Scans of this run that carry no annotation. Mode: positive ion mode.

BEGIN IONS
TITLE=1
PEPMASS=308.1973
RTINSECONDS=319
105.0757 13
109.0995 35
110.0636 21
117.9307 26
121.0387 17
121.1043 34
121.1290 28
123.0823 14
126.0165 45
128.9519 30
136.9872 12
143.0724 12
144.9184 37
146.0998 12
149.1026 42
150.9208 31
150.9576 12
152.0764 11
152.9025 30
160.0554 14
160.9881 67
168.1322 20
170.0214 22
172.1161 14
174.0271 24
179.0391 16
182.9366 25
184.9131 19
186.1749 41
188.0838 21
196.1357 100
215.0509 19
222.9082 24
229.9882 11
249.0594 35
252.1199 30
END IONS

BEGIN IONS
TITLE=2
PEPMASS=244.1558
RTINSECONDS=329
100.9298 38
105.0683 21
107.0847 100
109.0614 19
109.0898 12
109.1143 14
112.9639 13
114.9751 28
115.0572 18
116.0558 28
117.0439 18
118.0670 14
119.0414 18
119.0836 26
120.9523 60
120.9822 11
121.0983 64
122.9528 12
123.0803 35
123.1387 9
128.0611 13
128.8950 27
129.0721 28
135.0730 17
136.1257 22
140.9553 11
152.9021 28
152.9412 9
156.9581 9
158.0875 31
158.9687 15
161.9157 13
163.1105 11
175.0285 12
175.0649 11
186.1227 31
END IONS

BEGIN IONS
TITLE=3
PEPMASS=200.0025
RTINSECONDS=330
100.9275 16
101.0429 26
101.0687 40
102.0383 81
104.9430 48
105.9673 10
108.0525 24
108.0910 28
115.0534 18
115.9132 11
116.0625 23
116.0990 13
120.0783 52
120.0990 28
120.1545 12
120.9512 65
120.9727 22
122.9444 20
122.9756 50
123.0773 100
134.9982 11
137.9826 11
138.9295 11
140.8892 10
141.0705 41
156.9932 10
169.0582 16
172.1537 10
177.0703 15
177.0934 12
181.9150 61
185.1084 49
END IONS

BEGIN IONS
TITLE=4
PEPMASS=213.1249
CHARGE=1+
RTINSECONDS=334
102.9886 16
105.0682 44
106.0625 100
106.1136 15
107.0932 34
108.0703 27
109.0717 45
110.0727 18
113.0154 22
114.0337 28
114.0839 10
116.0644 47
126.9754 24
127.0123 12
127.0517 14
128.0542 13
129.0858 10
130.8986 12
130.9417 32
131.9219 21
133.0944 55
133.9169 16
133.9441 18
140.0463 51
140.1061 12
140.9482 29
141.0181 14
141.0863 13
142.0693 21
152.0675 14
154.0679 43
163.0247 10
172.0697 11
177.0555 14
198.0929 25
208.8216 13
END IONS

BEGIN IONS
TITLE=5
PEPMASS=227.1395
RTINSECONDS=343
100.9321 73
100.9584 100
102.0296 27
105.0013 28
105.0197 27
105.0680 82
105.1026 18
107.0906 52
108.0775 100
109.0612 59
109.0824 43
111.0452 68
114.9473 33
116.0401 27
116.8712 18
117.0320 17
117.0634 45
117.0889 28
119.0215 18
119.0874 45
120.9792 47
121.0142 40
121.1051 34
122.9327 36
123.0249 44
123.0739 69
125.0449 20
126.9884 17
129.0725 47
129.8936 18
134.8941 70
135.0813 17
160.8766 21
171.0988 27
184.1098 31
214.1067 25
END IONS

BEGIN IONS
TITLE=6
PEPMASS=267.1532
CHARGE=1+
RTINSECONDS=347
105.0354 58
105.0699 63
105.0988 36
106.0734 32
107.0742 28
110.0946 50
110.1241 25
112.0837 54
114.9608 35
116.9884 60
117.0319 32
119.0829 100
120.9059 30
120.9507 61
121.0987 82
123.0817 42
124.9863 75
130.9947 38
132.9297 42
133.0714 28
133.9795 29
134.8901 39
136.0959 54
139.1199 38
147.0856 31
150.1361 34
150.9041 41
151.0513 34
152.8964 39
156.0610 31
164.0699 35
168.0338 40
169.8563 23
178.9597 32
187.1030 44
192.0210 46
END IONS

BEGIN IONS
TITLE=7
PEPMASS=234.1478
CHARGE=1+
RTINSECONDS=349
117.0558 16
118.0657 8
130.0646 15
131.0715 14
132.0827 5
133.0481 4
134.8918 5
144.0795 11
150.9051 4
158.0952 100
159.1008 28
END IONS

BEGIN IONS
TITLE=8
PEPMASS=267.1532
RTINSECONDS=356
101.9457 19
101.9701 68
104.9573 32
107.0476 26
110.0653 27
111.0769 22
114.9405 32
116.9956 100
117.0718 38
119.0308 36
119.9672 34
120.0471 19
120.9512 27
121.1015 54
123.0511 39
124.0748 16
129.0725 44
132.0714 44
132.9390 29
134.0896 18
135.1193 19
139.0522 24
142.9946 41
143.0239 16
144.0593 18
145.0930 42
149.0899 27
150.8752 33
151.1054 48
152.0609 31
152.8725 22
157.9218 26
160.9146 34
161.0432 21
188.8704 17
239.0456 23
END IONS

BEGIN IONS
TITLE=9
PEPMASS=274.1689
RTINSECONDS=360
100.9301 60
100.9630 26
105.0719 18
107.0904 28
107.9181 12
109.0610 12
109.0989 18
109.1271 13
111.0822 41
114.9453 15
114.9820 19
116.9707 11
118.9087 19
118.9431 31
120.9496 25
121.9455 19
123.0693 17
125.0919 64
130.9410 13
131.0116 14
131.0859 15
139.0678 17
140.9511 13
141.0349 20
141.9588 17
141.9836 14
144.9617 32
147.1201 21
148.9089 57
151.1049 11
156.9503 17
167.0638 12
172.9519 100
173.9607 14
174.9529 18
221.8163 17
END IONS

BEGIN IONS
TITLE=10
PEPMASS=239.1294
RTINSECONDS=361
100.9287 18
101.9449 39
101.9906 11
103.9723 18
105.0610 30
108.9764 14
109.0683 29
110.0558 34
110.0986 100
113.9658 16
114.9799 49
116.9932 50
118.9145 16
119.0266 11
120.0678 12
120.9541 61
121.0695 17
123.0769 14
124.1083 21
124.1310 12
127.0530 26
130.0295 22
133.0619 19
133.0934 21
133.1245 11
138.9074 10
139.0432 18
140.0490 13
152.8982 17
155.0796 17
155.1146 54
155.1451 17
156.0850 12
165.0385 14
168.0506 24
195.1469 35
END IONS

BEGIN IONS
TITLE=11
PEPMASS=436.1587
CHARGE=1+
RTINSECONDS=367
100.1139 7
107.0475 28
108.0501 8
123.0450 100
123.1460 6
132.0341 4
133.0643 58
137.1001 5
141.0264 6
142.0239 5
149.0610 6
163.0779 6
165.0554 8
188.0424 7
236.9639 5
280.9981 4
303.9488 4
END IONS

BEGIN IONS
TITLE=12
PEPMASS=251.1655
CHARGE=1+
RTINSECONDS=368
100.9316 21
101.0615 40
101.9696 30
103.0522 15
105.0699 87
106.0366 26
107.9285 17
109.0965 19
112.9780 15
116.0647 35
116.9922 47
117.0500 21
118.0698 35
118.9200 51
119.0799 33
119.1152 15
120.9521 31
121.0096 14
121.1003 24
123.0747 25
133.0931 35
134.8900 100
134.9531 17
136.0784 19
137.0671 20
137.0894 14
142.0773 48
148.0806 19
156.0864 20
167.8662 15
169.0584 14
173.0889 24
176.0206 24
180.0926 19
196.0725 27
235.1003 17
END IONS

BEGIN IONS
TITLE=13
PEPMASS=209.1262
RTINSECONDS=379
101.9737 30
102.9985 100
105.0328 79
105.0665 47
107.0481 62
107.0719 21
108.0460 21
108.0851 26
111.9143 51
118.0660 25
118.9068 61
119.0277 58
119.1010 23
119.9835 40
120.9557 36
121.0016 66
121.0820 50
122.0901 59
130.9010 50
132.0862 46
132.1169 22
133.1001 27
134.8876 23
139.0208 20
140.0414 39
147.0900 30
150.0811 36
150.9876 35
151.0517 42
154.0689 41
154.0917 43
155.0502 30
166.0718 52
166.1014 54
177.0654 39
179.0834 41
END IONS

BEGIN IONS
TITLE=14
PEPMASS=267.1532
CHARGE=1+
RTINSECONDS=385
100.0468 25
100.9471 46
102.9830 31
105.0672 30
107.0080 32
107.0452 63
107.0680 30
109.0196 39
109.0709 77
111.0793 32
111.9951 27
112.8960 25
116.0615 51
117.0632 57
119.0853 60
120.9556 76
121.0591 29
122.0724 26
122.9837 43
123.0073 39
123.0788 61
131.0111 35
139.0790 64
144.9992 34
146.1052 36
147.0815 68
147.1159 57
150.9111 32
151.0743 30
152.9007 70
157.0537 31
158.0689 100
163.0529 34
172.9926 26
175.0103 42
190.0943 31
END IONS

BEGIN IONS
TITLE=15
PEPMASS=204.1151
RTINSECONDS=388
100.9326 42
101.1142 22
102.0235 37
102.9896 33
103.0423 17
104.0524 56
104.0958 15
105.0735 37
107.0717 18
114.0594 16
115.0573 63
117.0863 37
119.0593 22
119.0962 16
120.0810 100
120.0987 65
121.0800 39
123.0932 16
126.0463 64
127.0473 51
127.0663 31
131.0156 67
131.0564 58
131.1436 14
132.8905 36
132.9518 32
132.9920 29
133.0479 85
134.0984 21
151.8591 19
151.8813 16
176.0586 26
185.1078 43
END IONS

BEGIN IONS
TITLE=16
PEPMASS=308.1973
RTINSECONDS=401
100.9241 12
104.9588 24
104.9945 14
105.0316 11
105.0635 8
106.9886 40
107.0144 9
112.0553 9
113.0567 9
113.0881 15
114.9567 10
114.9771 12
116.9890 11
119.0842 30
121.1056 9
123.0748 33
125.0553 12
125.8776 13
129.0673 17
130.9965 17
131.0496 16
138.8749 14
142.0268 10
148.1139 9
148.9430 26
150.0826 12
150.1395 25
152.0734 22
160.8416 13
172.8674 9
192.0877 9
196.1326 100
197.1348 13
200.1056 16
218.0856 15
275.1642 10
END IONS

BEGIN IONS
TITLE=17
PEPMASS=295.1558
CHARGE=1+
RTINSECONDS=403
105.0736 53
106.0664 67
106.9401 51
108.9681 33
109.0563 63
111.0458 54
111.0795 59
113.0682 44
115.0405 33
119.0070 57
123.0569 92
126.0862 79
126.1145 39
136.9189 69
136.9432 51
137.0525 59
141.0715 50
148.0024 34
150.8790 48
152.8962 28
155.1077 55
159.0727 66
162.1398 36
162.9028 52
162.9697 63
164.8413 30
170.9208 74
177.0866 39
178.0586 51
179.0923 31
188.9270 39
196.1183 49
198.8815 30
225.0627 100
241.0960 43
277.1313 29
END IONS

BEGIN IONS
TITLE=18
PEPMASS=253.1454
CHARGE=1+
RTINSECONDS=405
104.9510 50
105.0678 100
107.0881 71
107.1132 22
108.0887 70
109.0226 40
109.0554 53
111.0401 61
111.9774 37
112.0667 67
115.0562 62
116.9890 94
117.0237 29
119.0077 70
119.0781 42
120.9494 58
121.0907 36
122.0654 29
122.0906 28
122.9773 37
123.0904 23
131.0829 21
131.9264 40
134.0637 34
135.0800 30
136.9462 37
137.0949 50
143.0767 34
149.0977 36
151.1261 21
171.9779 23
177.0897 72
188.8979 29
198.0565 19
207.1597 20
214.8333 30
END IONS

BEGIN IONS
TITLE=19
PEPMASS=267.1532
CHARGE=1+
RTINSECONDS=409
104.9590 21
105.0264 20
105.0630 78
106.0621 55
107.0523 28
107.0836 48
108.0713 38
109.0667 23
113.0120 20
116.9912 36
119.0829 100
119.1077 37
121.0649 21
121.1038 35
123.0515 19
123.0845 24
126.9260 37
130.0762 41
130.8607 21
130.9264 23
134.8922 22
135.0090 38
140.9508 33
142.0767 34
144.0372 19
146.0185 19
149.9301 25
150.9104 58
152.9025 33
153.0631 21
159.9998 28
160.9199 19
174.8831 48
174.9149 30
193.0762 41
196.0398 19
END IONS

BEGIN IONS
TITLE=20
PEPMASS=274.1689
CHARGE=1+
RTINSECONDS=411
100.9627 31
101.9451 29
103.0044 20
107.0745 21
109.1051 37
111.0748 26
112.9606 18
113.9642 25
115.0554 17
116.9154 17
118.0635 19
118.9202 32
119.0775 42
120.9479 51
121.0861 23
122.0957 22
123.0760 56
123.1118 20
124.0539 41
127.0676 27
128.9961 27
131.0134 19
132.9773 25
133.1100 22
134.8873 24
136.0162 42
144.9613 65
150.0831 24
152.8942 31
153.9034 22
164.0289 38
172.9521 100
173.9642 46
174.9523 31
191.0703 20
206.0543 22
END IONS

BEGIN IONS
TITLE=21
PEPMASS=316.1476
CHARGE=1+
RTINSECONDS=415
100.9318 90
108.0372 49
109.0662 43
109.0949 41
110.9504 67
111.8808 38
113.0219 77
121.0633 77
121.0974 39
123.0806 61
130.9181 39
131.0182 86
132.8982 37
137.0533 63
138.9617 46
140.9523 37
142.8981 55
145.0612 80
149.0869 66
151.0336 40
153.0174 44
153.0995 37
162.8225 50
163.9899 100
167.0259 36
172.1037 74
173.0703 67
177.1206 44
195.0592 95
210.1186 41
212.0929 39
212.1495 41
217.0132 45
220.9165 36
253.0883 38
270.2053 44
END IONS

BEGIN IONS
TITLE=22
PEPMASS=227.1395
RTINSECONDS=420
100.1061 21
100.9291 75
100.9584 71
102.9488 18
104.0531 14
104.9973 20
105.0725 100
105.1145 12
107.0871 16
108.9756 14
109.0632 32
110.0972 18
110.9649 54
112.9721 13
116.9954 73
117.0413 22
118.0628 41
121.0119 13
121.0987 18
125.1019 13
127.0081 15
127.0521 12
128.0641 35
130.0686 43
132.9973 29
135.0745 24
136.9425 15
138.9260 23
138.9963 31
146.8940 65
150.9405 24
152.8951 12
172.1009 29
173.1272 21
213.1039 17
213.1413 11
END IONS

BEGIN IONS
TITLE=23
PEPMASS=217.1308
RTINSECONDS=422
101.9489 76
104.9503 20
105.0638 51
107.0596 76
109.0981 22
110.9730 35
110.9958 23
113.9608 32
114.0626 33
114.9477 22
115.0578 100
116.0558 19
116.9817 33
117.0707 43
118.9208 46
118.9781 63
119.0144 17
120.0800 79
120.1145 26
121.9576 59
122.9540 24
123.0800 26
125.0998 30
132.0427 29
132.0732 23
145.0958 22
154.0804 18
159.0734 28
159.0956 31
160.1323 19
163.9813 37
164.9040 42
166.0541 19
171.0747 35
174.1304 37
193.0522 39
END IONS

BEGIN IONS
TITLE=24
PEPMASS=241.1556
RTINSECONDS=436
100.9310 96
105.0680 33
107.0456 33
107.8968 24
109.0636 22
110.0943 81
111.0457 16
111.0933 49
111.9695 17
112.1106 15
112.9558 47
114.9549 15
115.9814 39
116.0077 16
116.9930 23
119.0844 26
120.0099 31
120.9519 67
121.0990 13
122.0895 18
123.0787 100
125.0621 19
128.0619 28
131.0866 17
136.9619 14
140.0486 13
142.0010 14
142.0720 22
142.0998 15
144.0785 16
155.1132 21
159.8881 32
181.0775 19
186.1109 22
195.1467 47
207.0872 17
END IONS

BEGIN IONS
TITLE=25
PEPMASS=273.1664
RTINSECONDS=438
100.9678 19
101.0360 40
101.9513 26
105.0677 52
107.0802 28
109.1050 29
110.9505 18
111.0446 55
111.0822 48
113.0551 22
119.0826 19
120.0893 32
121.0627 18
121.1053 34
122.0921 34
122.9609 31
123.1141 18
124.0839 19
126.9475 17
129.0628 17
134.9872 17
135.0778 33
138.9649 46
140.9173 17
140.9562 16
144.9608 69
146.9505 60
151.1033 33
151.1360 31
152.0545 20
152.8990 37
159.0565 18
166.0767 21
172.9534 100
186.0269 21
259.1151 24
END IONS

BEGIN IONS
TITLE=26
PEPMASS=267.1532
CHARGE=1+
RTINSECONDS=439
102.9396 26
102.9853 25
105.0680 82
106.9253 23
107.0410 30
108.0857 22
109.0594 51
111.0397 38
111.0741 21
111.0969 21
115.0463 22
116.9926 100
117.0725 34
119.0441 29
119.0790 72
120.9573 59
121.0910 24
130.0258 21
130.0816 62
130.9284 37
132.8854 42
133.0916 48
134.0627 24
134.8922 22
135.0014 20
136.8681 27
139.0758 40
141.0730 38
142.0813 54
143.0048 26
146.9036 30
154.9002 26
158.0592 45
161.0977 21
162.9072 38
178.0600 30
END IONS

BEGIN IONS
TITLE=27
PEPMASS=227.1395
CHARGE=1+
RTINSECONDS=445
100.9331 100
101.9294 52
101.9584 21
103.8929 23
103.9668 27
104.0599 11
104.9440 55
105.0685 82
105.1152 14
107.0868 35
108.0814 17
109.0643 56
109.0993 17
109.9846 21
112.0467 12
114.0146 13
119.0875 16
119.9700 13
120.9526 19
121.0572 36
121.1049 21
121.9835 15
123.0774 59
123.1129 35
129.0472 12
129.0678 34
132.8969 24
134.8818 25
136.9415 12
138.9132 12
139.0646 20
144.0703 25
145.0620 17
145.8946 22
155.0293 14
169.0794 17
END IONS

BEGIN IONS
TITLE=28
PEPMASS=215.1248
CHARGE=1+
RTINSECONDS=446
100.9283 68
103.0195 35
103.0518 68
103.9392 39
104.0158 39
105.0615 56
105.0843 35
106.0842 55
106.9786 57
107.0830 28
108.0715 68
108.9915 49
109.0279 32
109.0598 62
109.1034 51
115.0477 44
116.9706 27
118.0640 98
118.9227 36
119.0863 66
123.0776 44
125.8726 42
126.9449 100
126.9812 50
132.0456 45
132.0789 63
136.8281 36
136.9426 43
140.8956 54
140.9497 90
145.0420 34
146.0536 37
149.0460 82
155.0591 79
157.0655 41
159.0545 44
END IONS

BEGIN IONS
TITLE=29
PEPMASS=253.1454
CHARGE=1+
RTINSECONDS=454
100.9301 49
101.9711 28
104.9537 48
105.0025 14
105.0681 100
108.0500 15
109.0635 18
110.0553 13
112.9922 22
114.9549 14
115.0477 30
116.0633 61
116.9952 13
117.0669 28
118.9189 19
119.0029 29
119.0883 38
120.9467 17
121.0052 15
121.0668 32
122.0619 26
123.0778 29
125.0234 14
125.0924 14
129.0612 19
130.0325 19
133.0594 15
135.9943 21
140.9498 17
145.1057 24
147.0168 15
155.0694 17
167.8707 13
171.9681 22
195.0700 21
199.1323 19
END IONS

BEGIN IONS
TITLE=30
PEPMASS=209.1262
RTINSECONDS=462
101.9685 18
102.0393 27
102.0601 8
102.9960 21
103.0472 10
105.0692 47
107.0446 57
107.0870 16
108.0539 100
109.0641 45
110.0430 21
110.0781 10
110.1482 8
113.9494 26
120.0479 8
120.9629 27
121.0745 69
123.0770 37
129.0633 20
129.1247 9
132.9962 13
136.0795 10
137.0528 30
137.1634 8
139.0180 36
144.8995 12
150.0992 13
150.1184 9
151.0684 10
153.0307 10
165.8948 14
166.0588 25
168.0816 35
168.1281 11
180.0706 11
192.9743 21
END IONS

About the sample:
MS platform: 6530 QTOF/MS
Run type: blank
Study: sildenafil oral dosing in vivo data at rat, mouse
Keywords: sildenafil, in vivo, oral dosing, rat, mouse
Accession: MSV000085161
